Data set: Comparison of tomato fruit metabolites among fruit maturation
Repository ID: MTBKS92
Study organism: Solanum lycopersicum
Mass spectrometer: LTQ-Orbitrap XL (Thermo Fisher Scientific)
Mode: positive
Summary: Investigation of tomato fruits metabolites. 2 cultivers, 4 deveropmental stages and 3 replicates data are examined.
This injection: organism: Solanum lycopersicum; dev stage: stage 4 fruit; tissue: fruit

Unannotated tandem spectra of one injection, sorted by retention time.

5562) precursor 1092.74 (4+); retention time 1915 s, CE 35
strong (>30%): 1060.07 1064.31 1418.87
medium (5-30%): 1055.85 1057.37 1088.38 1089.00 1380.81 1381.55 1412.85

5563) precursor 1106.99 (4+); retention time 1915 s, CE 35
strong (>30%): 1078.53 1437.84
medium (5-30%): 1070.06 1073.95 1074.75 1102.47 1103.22 1399.54 1400.21 1432.23

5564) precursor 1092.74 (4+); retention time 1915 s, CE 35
strong (>30%): 1060.01 1064.56 1419.07
medium (5-30%): 1055.77 1057.42 1088.64 1380.78 1381.66 1412.89 1418.14

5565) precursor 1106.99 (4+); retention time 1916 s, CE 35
strong (>30%): 1078.80 1438.14
medium (5-30%): 1070.10 1074.19 1074.84 1078.15 1103.00 1400.21 1401.04 1432.33

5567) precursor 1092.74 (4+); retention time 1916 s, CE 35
strong (>30%): 1059.94 1064.32 1418.84
medium (5-30%): 1055.67 1057.25 1088.82 1380.78 1381.54 1412.90
weak (<5%): 1417.89

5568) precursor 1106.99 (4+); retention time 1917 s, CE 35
strong (>30%): 1074.51 1078.60 1437.65
medium (5-30%): 1070.16 1073.82 1102.86 1399.60 1400.40 1436.97 1438.46

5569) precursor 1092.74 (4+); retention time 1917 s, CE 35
strong (>30%): 1064.54 1419.18
medium (5-30%): 1055.71 1059.98 1060.74 1088.90 1381.01 1381.86 1413.34 1418.37

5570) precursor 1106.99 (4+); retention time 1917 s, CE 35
strong (>30%): 1074.39 1078.73 1400.41 1437.69 1438.62
medium (5-30%): 1069.78 1071.62 1102.97 1399.55 1432.63

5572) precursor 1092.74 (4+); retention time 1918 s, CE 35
strong (>30%): 1064.42 1088.74 1380.92 1418.69 1419.53
medium (5-30%): 1055.47 1057.34 1059.70 1060.38 1381.76

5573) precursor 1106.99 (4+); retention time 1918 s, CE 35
strong (>30%): 1074.25 1078.51 1437.80
medium (5-30%): 1069.74 1102.71 1399.52 1400.31 1431.78
weak (<5%): 1077.77 1432.58

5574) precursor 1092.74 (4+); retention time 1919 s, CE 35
strong (>30%): 1059.93 1064.20 1418.75
medium (5-30%): 1055.11 1055.74 1057.24 1088.60 1380.70 1381.37 1417.93

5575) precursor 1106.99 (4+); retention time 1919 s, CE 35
strong (>30%): 1074.12 1078.81 1400.04 1437.55 1438.32
medium (5-30%): 1070.17 1074.76 1078.15 1102.96 1401.03

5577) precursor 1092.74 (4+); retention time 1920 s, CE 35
strong (>30%): 1064.39 1088.48 1418.47 1419.32
medium (5-30%): 1055.52 1059.70 1060.31 1063.78 1380.72 1381.52

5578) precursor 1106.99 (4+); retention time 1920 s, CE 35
strong (>30%): 1074.43 1078.63 1400.32 1437.51 1438.30
medium (5-30%): 1069.92 1073.64 1102.86 1394.47 1432.08

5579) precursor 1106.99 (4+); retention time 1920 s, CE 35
strong (>30%): 1074.17 1078.48 1437.45 1438.14
medium (5-30%): 1069.61 1071.44 1102.73 1399.79 1400.48 1432.15

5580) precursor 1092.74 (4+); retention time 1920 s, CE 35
strong (>30%): 1064.21 1418.97
medium (5-30%): 1055.89 1057.16 1059.75 1060.45 1065.00 1088.63 1381.03 1381.90

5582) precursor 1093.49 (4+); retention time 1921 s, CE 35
strong (>30%): 1064.40 1418.88
medium (5-30%): 1055.53 1057.58 1059.70 1060.44 1088.62 1089.25 1381.00 1381.89

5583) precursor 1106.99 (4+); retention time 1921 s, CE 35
strong (>30%): 1074.25 1078.65 1400.26 1437.47 1438.29
medium (5-30%): 1069.96 1102.53 1103.13 1399.61 1432.14

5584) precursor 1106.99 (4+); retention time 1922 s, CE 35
strong (>30%): 1074.16 1078.52 1399.96 1437.47 1438.20
medium (5-30%): 1070.07 1071.44 1077.80 1102.87 1431.69

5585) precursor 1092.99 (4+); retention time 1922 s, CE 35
strong (>30%): 1059.86 1064.22 1088.49 1380.90 1418.24 1418.99
medium (5-30%): 1055.20 1055.86 1057.17 1413.11

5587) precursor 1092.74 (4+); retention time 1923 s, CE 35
strong (>30%): 1060.09 1064.40 1418.97
medium (5-30%): 1055.71 1057.07 1088.74 1380.96 1381.76 1413.54 1418.14

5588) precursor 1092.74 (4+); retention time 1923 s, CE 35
strong (>30%): 1064.28 1418.80
medium (5-30%): 1055.57 1059.65 1060.30 1063.63 1088.62 1381.09 1412.66 1417.93

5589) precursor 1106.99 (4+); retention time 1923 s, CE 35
strong (>30%): 1078.54 1437.80
medium (5-30%): 1069.82 1073.68 1074.45 1102.82 1399.70 1400.55 1431.91
weak (<5%): 1436.91

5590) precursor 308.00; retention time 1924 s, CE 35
strong (>30%): 248.75 290.72
medium (5-30%): 225.98 242.78 249.83 270.73 272.22 272.85 279.73 299.25

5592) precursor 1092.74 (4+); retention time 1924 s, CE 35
strong (>30%): 1060.06 1064.38 1418.94
medium (5-30%): 1055.41 1057.25 1088.49 1089.30 1380.80 1381.68 1413.31

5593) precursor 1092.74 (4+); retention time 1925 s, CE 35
strong (>30%): 1059.99 1064.28 1381.06 1418.70
medium (5-30%): 1055.57 1063.61 1088.62 1413.10
weak (<5%): 1375.04 1412.40

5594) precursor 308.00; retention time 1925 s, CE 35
strong (>30%): 307.62
weak (<5%): 175.83 198.84 233.89 266.83 271.74 272.77 279.83 289.20 289.80

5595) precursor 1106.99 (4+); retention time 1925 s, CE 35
strong (>30%): 1078.55 1437.82
medium (5-30%): 1069.65 1073.59 1074.34 1102.73 1399.42 1400.23 1432.32 1436.90

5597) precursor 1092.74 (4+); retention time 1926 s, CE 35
strong (>30%): 1060.11 1063.89 1064.62 1380.81 1418.31 1419.16
medium (5-30%): 1055.79 1057.32 1088.41 1381.69

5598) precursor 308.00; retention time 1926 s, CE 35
strong (>30%): 307.64
weak (<5%): 178.85 212.82 261.92 264.84 271.82 279.90 280.86 289.84 298.71
